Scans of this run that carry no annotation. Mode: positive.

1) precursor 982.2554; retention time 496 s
peak	Peak m/z	Rel. Int. [%]
1	223.062	2
2	266.998	2
3	281.051	5
4	297.081	3
5	299.061	2
6	341.017	7
7	355.069	26
8	359.026	1
9	371.100	32
10	415.033	1
11	429.087	13
12	445.118	20
13	503.105	3
14	519.136	5
15	593.153	1
16	595.132	1
17	979.104	1
18	982.250	100

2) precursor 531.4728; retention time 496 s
peak	Peak m/z	Rel. Int. [%]
1	107.049	29
2	149.059	45
3	163.113	16
4	167.069	10
5	167.080	12
6	195.038	9
7	237.074	14
8	237.086	5
9	279.093	23
10	419.345	100
11	471.048	27
12	475.411	50
13	475.427	7

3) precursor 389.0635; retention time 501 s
peak	Peak m/z	Rel. Int. [%]
1	116.969	24
2	134.979	4
3	152.988	2
4	195.036	100
5	329.004	2
6	371.052	18
7	389.064	6

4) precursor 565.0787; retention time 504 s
peak	Peak m/z	Rel. Int. [%]
1	116.967	2
2	192.893	1
3	195.036	24
4	268.954	3
5	294.999	2
6	310.997	4
7	329.007	12
8	353.043	3
9	371.054	100
10	565.079	9

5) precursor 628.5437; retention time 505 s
peak	Peak m/z	Rel. Int. [%]
1	211.207	2
2	309.277	2
3	313.273	3
4	327.252	6
5	341.300	2
6	355.068	5
7	355.284	49
8	371.101	5
9	383.314	33
10	411.344	17
11	415.256	2
12	439.379	8
13	467.406	7
14	495.446	7
15	523.468	43
16	551.498	3
17	593.551	14
18	628.548	100

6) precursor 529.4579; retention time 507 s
peak	Peak m/z	Rel. Int. [%]
1	57.072	1
2	71.089	1
3	87.056	1
4	119.048	1
5	147.045	10
6	165.056	17
7	195.036	1
8	203.107	9
9	221.116	20
10	259.167	33
11	277.178	9
12	335.133	1
13	349.710	1
14	473.389	15
15	529.462	100

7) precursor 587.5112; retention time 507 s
peak	Peak m/z	Rel. Int. [%]
1	59.063	82
2	117.095	8
3	195.038	32
4	298.352	6
5	314.270	6
6	314.288	12
7	370.351	10
8	393.294	17
9	531.333	12
10	550.620	69
11	550.639	20
12	552.505	67
13	570.405	12
14	587.510	100

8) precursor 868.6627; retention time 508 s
peak	Peak m/z	Rel. Int. [%]
1	184.073	14
2	778.584	1
3	809.592	1
4	810.596	35
5	812.588	1
6	812.632	1
7	828.650	1
8	837.692	4
9	838.669	4
10	851.644	1
11	868.673	100

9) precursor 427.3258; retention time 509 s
peak	Peak m/z	Rel. Int. [%]
1	104.108	1
2	162.948	11
3	180.951	2
4	232.993	2
5	264.260	3
6	264.270	10
7	410.276	9
8	418.324	37
9	427.330	100

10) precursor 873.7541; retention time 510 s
peak	Peak m/z	Rel. Int. [%]
1	184.073	15
2	815.697	100
3	873.749	16

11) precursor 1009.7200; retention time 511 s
peak	Peak m/z	Rel. Int. [%]
1	184.074	11
2	815.696	100
3	1009.725	24

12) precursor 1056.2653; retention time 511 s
peak	Peak m/z	Rel. Int. [%]
1	223.062	1
2	281.052	2
3	297.079	3
4	299.057	1
5	341.016	4
6	355.070	12
7	371.100	18
8	415.036	1
9	429.088	9
10	445.116	12
11	503.110	1
12	519.135	3
13	815.692	1
14	1038.222	1
15	1056.273	100

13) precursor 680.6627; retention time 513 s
peak	Peak m/z	Rel. Int. [%]
1	59.063	14
2	264.268	1
3	381.299	2
4	383.315	3
5	407.316	2
6	435.347	1
7	463.378	1
8	495.264	2
9	519.437	1
10	551.326	3
11	575.501	2
12	604.599	4
13	607.388	3
14	622.610	1
15	662.640	1
16	663.451	11
17	678.482	1
18	680.663	100

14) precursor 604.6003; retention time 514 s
peak	Peak m/z	Rel. Int. [%]
1	224.235	1
2	236.236	11
3	250.253	1
4	252.271	1
5	254.246	1
6	264.269	18
7	282.280	2
8	282.293	1
9	340.358	1
10	353.250	1
11	574.585	1
12	574.601	1
13	586.593	7
14	587.407	1
15	602.651	1
16	604.599	100

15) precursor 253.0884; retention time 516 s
peak	Peak m/z	Rel. Int. [%]
1	59.064	40
2	88.938	4
3	114.953	2
4	116.969	71
5	134.979	5
6	152.989	2
7	195.036	100

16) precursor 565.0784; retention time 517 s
peak	Peak m/z	Rel. Int. [%]
1	116.971	2
2	192.905	2
3	195.036	24
4	268.950	2
5	310.993	6
6	329.006	12
7	371.051	100
8	565.083	14

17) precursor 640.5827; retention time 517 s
peak	Peak m/z	Rel. Int. [%]
1	265.253	1
2	339.288	17
3	341.305	16
4	603.615	1
5	605.548	100
6	623.558	2
7	640.582	15

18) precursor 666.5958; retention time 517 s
peak	Peak m/z	Rel. Int. [%]
1	265.249	2
2	293.278	1
3	311.292	1
4	337.272	3
5	339.290	8
6	341.300	3
7	367.319	14
8	369.338	4
9	393.334	1
10	631.562	100
11	648.633	6
12	649.335	1
13	649.561	4
14	649.606	2

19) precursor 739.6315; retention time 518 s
peak	Peak m/z	Rel. Int. [%]
1	59.063	7
2	161.131	1
3	165.082	1
4	195.107	1
5	215.182	2
6	243.216	3
7	244.213	2
8	369.349	12
9	370.351	13
10	370.366	7
11	545.472	1
12	606.634	2
13	630.622	1
14	704.571	1
15	722.474	2
16	722.516	1
17	722.588	1
18	739.629	100

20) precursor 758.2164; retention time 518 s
peak	Peak m/z	Rel. Int. [%]
1	147.066	1
2	184.073	2
3	207.030	1
4	221.084	3
5	267.000	1
6	281.051	13
7	295.104	1
8	299.061	3
9	326.962	1
10	341.018	6
11	355.071	5
12	359.026	1
13	400.980	1
14	415.036	5
15	429.087	8
16	503.105	13
17	755.773	1
18	758.218	100

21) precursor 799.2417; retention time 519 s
peak	Peak m/z	Rel. Int. [%]
1	59.064	6
2	184.068	2
3	184.079	2
4	217.017	55
5	219.239	1
6	393.034	4
7	411.047	100
8	587.048	2
9	587.071	2
10	605.068	31
11	605.104	2
12	759.562	5
13	781.646	1
14	782.559	4
15	799.248	81

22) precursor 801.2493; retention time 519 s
peak	Peak m/z	Rel. Int. [%]
1	59.062	11
2	60.063	4
3	184.073	73
4	195.031	7
5	217.013	6
6	219.175	3
7	411.042	16
8	413.046	14
9	589.061	6
10	607.056	3
11	607.088	16
12	783.695	4
13	801.247	100

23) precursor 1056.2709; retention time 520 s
peak	Peak m/z	Rel. Int. [%]
1	223.063	1
2	266.999	1
3	281.051	4
4	297.083	2
5	299.062	1
6	341.017	5
7	355.070	19
8	359.028	1
9	371.101	25
10	415.036	1
11	429.088	11
12	445.120	16
13	503.106	2
14	519.137	3
15	593.157	1
16	1052.884	1
17	1056.271	100

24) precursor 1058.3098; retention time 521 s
peak	Peak m/z	Rel. Int. [%]
1	281.051	18
2	341.018	20
3	342.017	8
4	343.016	8
5	355.069	75
6	356.070	34
7	357.067	32
8	371.100	100
9	372.101	44
10	373.098	46
11	429.088	38
12	430.088	22
13	431.086	23
14	445.118	55
15	446.119	31
16	447.117	40
17	519.136	9
18	521.136	9

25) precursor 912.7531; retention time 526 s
peak	Peak m/z	Rel. Int. [%]
1	184.073	2
2	261.218	1
3	263.241	1
4	337.280	2
5	339.292	1
6	575.504	2
7	595.465	6
8	597.482	14
9	599.496	6
10	601.506	1
11	779.613	1
12	852.688	12
13	854.687	30
14	859.725	2
15	877.722	100
16	894.752	2
17	894.774	1
18	895.721	3

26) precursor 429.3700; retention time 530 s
peak	Peak m/z	Rel. Int. [%]
1	59.065	2
2	116.967	2
3	137.095	2
4	149.095	4
5	163.111	4
6	165.092	30
7	177.095	3
8	191.106	5
9	195.037	5
10	201.130	2
11	205.120	6
12	268.957	2
13	320.197	4
14	371.052	10
15	371.063	3
16	383.328	14
17	401.341	2
18	429.373	100

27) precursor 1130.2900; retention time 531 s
peak	Peak m/z	Rel. Int. [%]
1	223.063	1
2	267.001	1
3	281.051	2
4	297.082	1
5	299.063	1
6	341.019	2
7	355.071	10
8	359.018	1
9	371.102	14
10	429.089	7
11	445.121	11
12	503.105	2
13	519.138	2
14	1130.295	100

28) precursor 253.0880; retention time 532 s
peak	Peak m/z	Rel. Int. [%]
1	59.063	32
2	88.937	1
3	114.952	2
4	116.968	54
5	134.979	4
6	152.989	3
7	195.036	100
8	253.090	10

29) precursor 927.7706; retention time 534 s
peak	Peak m/z	Rel. Int. [%]
1	237.077	13
2	602.521	10
3	629.463	28
4	630.494	46
5	733.577	11
6	837.680	30
7	867.614	12
8	868.623	100
9	891.697	58
10	892.720	34
11	892.776	18
12	910.707	6

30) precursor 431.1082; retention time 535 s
peak	Peak m/z	Rel. Int. [%]
1	116.968	14
2	134.979	3
3	195.035	67
4	237.083	100
5	431.108	6

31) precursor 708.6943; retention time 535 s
peak	Peak m/z	Rel. Int. [%]
1	59.063	10
2	264.272	2
3	409.327	6
4	411.344	29
5	435.346	3
6	437.362	5
7	463.376	9
8	465.399	2
9	491.409	21
10	519.439	19
11	521.452	4
12	547.471	9
13	575.499	5
14	632.631	3
15	667.231	2
16	690.672	3
17	691.584	2
18	708.690	100

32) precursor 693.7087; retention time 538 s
peak	Peak m/z	Rel. Int. [%]
1	223.064	21
2	224.069	5
3	225.047	5
4	266.995	5
5	281.050	12
6	297.084	7
7	341.012	8
8	355.072	10
9	356.070	10
10	371.099	10
11	445.124	6
12	658.594	7
13	672.624	49
14	672.646	8
15	675.646	23
16	676.628	8
17	676.649	9
18	693.704	100

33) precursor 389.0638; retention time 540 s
peak	Peak m/z	Rel. Int. [%]
1	116.968	26
2	134.978	3
3	152.989	2
4	195.036	100
5	329.009	1
6	371.054	17
7	389.064	6

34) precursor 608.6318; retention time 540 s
peak	Peak m/z	Rel. Int. [%]
1	240.268	1
2	267.266	1
3	268.299	23
4	286.311	5
5	340.358	10
6	590.620	31
7	591.356	1
8	591.562	1
9	591.583	1
10	591.602	1
11	606.658	1
12	608.628	100

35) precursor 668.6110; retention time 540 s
peak	Peak m/z	Rel. Int. [%]
1	59.061	1
2	311.260	2
3	311.294	1
4	313.267	1
5	339.273	2
6	339.292	10
7	341.307	3
8	367.314	4
9	369.334	10
10	397.372	2
11	633.579	100
12	650.634	3
13	651.574	2
14	651.602	3
15	668.618	28

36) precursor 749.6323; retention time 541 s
peak	Peak m/z	Rel. Int. [%]
1	59.063	6
2	184.073	1
3	252.262	2
4	264.268	21
5	282.278	4
6	369.358	1
7	370.355	2
8	432.353	2
9	433.365	1
10	451.369	1
11	602.618	2
12	614.613	11
13	632.632	99
14	650.641	33
15	714.634	2
16	749.626	100

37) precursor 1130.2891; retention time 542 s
peak	Peak m/z	Rel. Int. [%]
1	223.062	1
2	266.998	1
3	281.050	3
4	297.080	1
5	299.059	1
6	341.017	3
7	355.069	14
8	359.028	1
9	371.100	22
10	415.035	1
11	429.087	10
12	445.119	15
13	503.105	2
14	519.135	3
15	593.151	1
16	1126.666	1
17	1130.287	100

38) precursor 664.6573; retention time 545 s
peak	Peak m/z	Rel. Int. [%]
1	264.267	4
2	266.284	3
3	278.284	37
4	296.294	6
5	368.387	1
6	616.637	3
7	628.634	11
8	646.647	100
9	664.656	24

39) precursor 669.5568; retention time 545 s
peak	Peak m/z	Rel. Int. [%]
1	137.131	3
2	161.132	5
3	195.032	6
4	229.199	5
5	243.210	4
6	247.244	4
7	265.199	3
8	266.284	3
9	278.285	10
10	287.269	4
11	301.214	15
12	367.322	5
13	369.349	93
14	381.275	3
15	624.656	4
16	634.588	20
17	646.623	4
18	669.558	100

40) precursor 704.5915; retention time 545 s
peak	Peak m/z	Rel. Int. [%]
1	135.116	2
2	147.114	2
3	161.131	2
4	175.149	2
5	184.073	5
6	189.157	1
7	229.196	2
8	243.211	2
9	245.217	1
10	271.246	2
11	287.276	2
12	301.214	6
13	313.291	2
14	367.337	7
15	369.350	100
16	669.553	24
17	686.684	2
18	687.664	2

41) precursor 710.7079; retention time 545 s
peak	Peak m/z	Rel. Int. [%]
1	59.063	11
2	278.276	1
3	278.290	1
4	279.285	1
5	341.209	2
6	342.205	1
7	370.350	1
8	371.354	1
9	413.346	1
10	550.485	1
11	629.633	1
12	634.643	2
13	647.649	11
14	652.642	2
15	665.665	3
16	675.613	1
17	708.322	1
18	710.707	100

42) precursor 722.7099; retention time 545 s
peak	Peak m/z	Rel. Int. [%]
1	59.063	16
2	278.287	1
3	369.354	3
4	425.358	1
5	451.373	1
6	463.381	1
7	505.429	1
8	579.360	1
9	607.578	1
10	628.639	1
11	646.649	3
12	659.647	1
13	664.671	1
14	704.681	2
15	704.706	1
16	705.485	3
17	705.516	1
18	722.709	100

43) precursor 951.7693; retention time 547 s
peak	Peak m/z	Rel. Int. [%]
1	59.063	2
2	184.071	1
3	195.031	1
4	600.492	3
5	651.477	1
6	757.551	4
7	808.569	1
8	811.620	1
9	891.632	6
10	893.688	1
11	893.725	6
12	916.757	4
13	934.617	1
14	934.781	1
15	948.632	2
16	951.769	100

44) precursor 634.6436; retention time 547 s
peak	Peak m/z	Rel. Int. [%]
1	265.265	1
2	266.284	16
3	268.295	2
4	284.292	2
5	284.305	2
6	286.313	2
7	368.387	8
8	599.468	1
9	616.638	24
10	617.415	1
11	632.613	1
12	632.657	1
13	634.648	100

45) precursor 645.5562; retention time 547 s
peak	Peak m/z	Rel. Int. [%]
1	135.117	3
2	147.118	6
3	149.134	3
4	151.143	1
5	161.132	3
6	175.154	2
7	189.160	2
8	203.179	2
9	215.181	2
10	241.196	3
11	243.212	6
12	257.223	3
13	259.242	3
14	277.215	6
15	287.271	3
16	367.332	11
17	369.350	100
18	645.560	48

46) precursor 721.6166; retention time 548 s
peak	Peak m/z	Rel. Int. [%]
1	59.064	10
2	147.117	1
3	184.074	3
4	339.297	2
5	369.345	2
6	370.348	2
7	423.389	3
8	451.213	4
9	580.522	5
10	580.553	6
11	686.604	10
12	686.634	8
13	721.612	100

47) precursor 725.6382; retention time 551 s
peak	Peak m/z	Rel. Int. [%]
1	59.063	11
2	195.032	1
3	369.349	1
4	542.494	4
5	628.504	1
6	646.667	2
7	666.475	3
8	690.470	1
9	707.634	1
10	708.622	1
11	723.267	1
12	723.376	1
13	725.642	100

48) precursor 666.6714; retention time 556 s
peak	Peak m/z	Rel. Int. [%]
1	264.270	2
2	266.279	1
3	280.303	1
4	284.289	1
5	316.325	2
6	368.332	3
7	368.390	2
8	369.351	9
9	370.354	12
10	371.359	12
11	382.402	3
12	630.634	1
13	630.660	4
14	648.659	53
15	649.310	2
16	649.573	4
17	649.602	3
18	666.665	100

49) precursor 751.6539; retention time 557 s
peak	Peak m/z	Rel. Int. [%]
1	59.064	10
2	59.075	3
3	365.151	7
4	439.365	4
5	439.382	3
6	710.369	11
7	710.398	2
8	751.647	100

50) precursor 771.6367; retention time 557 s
peak	Peak m/z	Rel. Int. [%]
1	59.063	7
2	114.091	14
3	184.071	18
4	195.037	15
5	352.192	9
6	352.212	8
7	352.226	12
8	370.227	10
9	431.286	21
10	431.307	6
11	640.632	13
12	711.536	5
13	711.564	56
14	754.581	8
15	771.644	100

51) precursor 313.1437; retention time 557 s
peak	Peak m/z	Rel. Int. [%]
1	91.056	77
2	119.093	6
3	149.025	100
4	205.086	19
5	239.064	9
6	296.192	5
7	313.146	10

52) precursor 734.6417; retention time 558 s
peak	Peak m/z	Rel. Int. [%]
1	184.075	7
2	303.239	4
3	369.347	24
4	385.013	2
5	437.381	4
6	461.350	8
7	461.380	5
8	495.452	3
9	549.495	2
10	551.503	13
11	575.504	4
12	627.260	2
13	641.630	11
14	696.589	6
15	699.605	5
16	716.606	2
17	716.642	6
18	734.632	100

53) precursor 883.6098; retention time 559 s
peak	Peak m/z	Rel. Int. [%]
1	184.072	29
2	185.071	12
3	195.035	100
4	571.474	16
5	572.479	23
6	573.482	12
7	574.469	6
8	574.497	33
9	598.480	8
10	600.499	15
11	624.497	21
12	689.578	19
13	779.585	16
14	848.711	6
15	865.575	20
16	865.752	6
17	866.700	30
18	883.605	82

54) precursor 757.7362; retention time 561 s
peak	Peak m/z	Rel. Int. [%]
1	55.064	2
2	83.086	2
3	100.113	20
4	184.074	16
5	337.241	17
6	338.243	12
7	355.252	5
8	356.259	5
9	370.360	3
10	397.292	4
11	398.299	2
12	696.574	6
13	697.587	65
14	698.446	2
15	715.608	6
16	740.522	2
17	755.394	2
18	757.738	100

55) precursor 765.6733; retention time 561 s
peak	Peak m/z	Rel. Int. [%]
1	100.113	5
2	107.967	4
3	344.267	2
4	465.387	2
5	466.386	4
6	467.397	4
7	468.395	3
8	492.403	3
9	548.479	4
10	580.536	11
11	604.545	3
12	680.617	100
13	683.611	3
14	702.599	6
15	703.585	4
16	703.612	17
17	748.607	2
18	765.674	88

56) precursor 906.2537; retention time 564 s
peak	Peak m/z	Rel. Int. [%]
1	207.033	1
2	221.085	4
3	281.051	4
4	295.103	1
5	299.062	1
6	341.018	5
7	355.070	14
8	359.028	1
9	369.121	1
10	400.984	1
11	415.037	1
12	429.088	21
13	489.056	1
14	503.106	2
15	577.124	1
16	651.143	1
17	889.229	2
18	906.255	100

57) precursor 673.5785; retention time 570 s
peak	Peak m/z	Rel. Int. [%]
1	95.088	3
2	161.140	20
3	184.073	6
4	367.320	17
5	369.352	100
6	370.349	8
7	673.578	61

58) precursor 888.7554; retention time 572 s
peak	Peak m/z	Rel. Int. [%]
1	277.218	4
2	543.437	2
3	551.500	2
4	567.453	1
5	569.456	3
6	573.491	2
7	575.502	12
8	577.516	14
9	587.467	1
10	589.480	19
11	591.496	10
12	597.485	2
13	601.518	5
14	603.534	3
15	615.495	25
16	853.724	6
17	871.729	46
18	888.753	100

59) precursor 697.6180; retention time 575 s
peak	Peak m/z	Rel. Int. [%]
1	59.063	9
2	86.112	2
3	369.349	2
4	370.363	10
5	381.332	4
6	399.369	2
7	400.372	4
8	433.389	1
9	580.557	2
10	582.519	5
11	582.541	18
12	638.444	1
13	662.594	5
14	679.674	4
15	680.462	1
16	697.625	100

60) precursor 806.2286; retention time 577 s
peak	Peak m/z	Rel. Int. [%]
1	59.064	96
2	184.074	57
3	223.061	28
4	281.052	26
5	282.059	26
6	297.080	28
7	355.066	73
8	356.080	18
9	357.068	22
10	371.104	59
11	372.099	34
12	373.101	41
13	445.126	23
14	447.123	24
15	501.690	79
16	502.704	21
17	747.495	33
18	806.241	100

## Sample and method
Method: positive mode
Run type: pooled QC
Project: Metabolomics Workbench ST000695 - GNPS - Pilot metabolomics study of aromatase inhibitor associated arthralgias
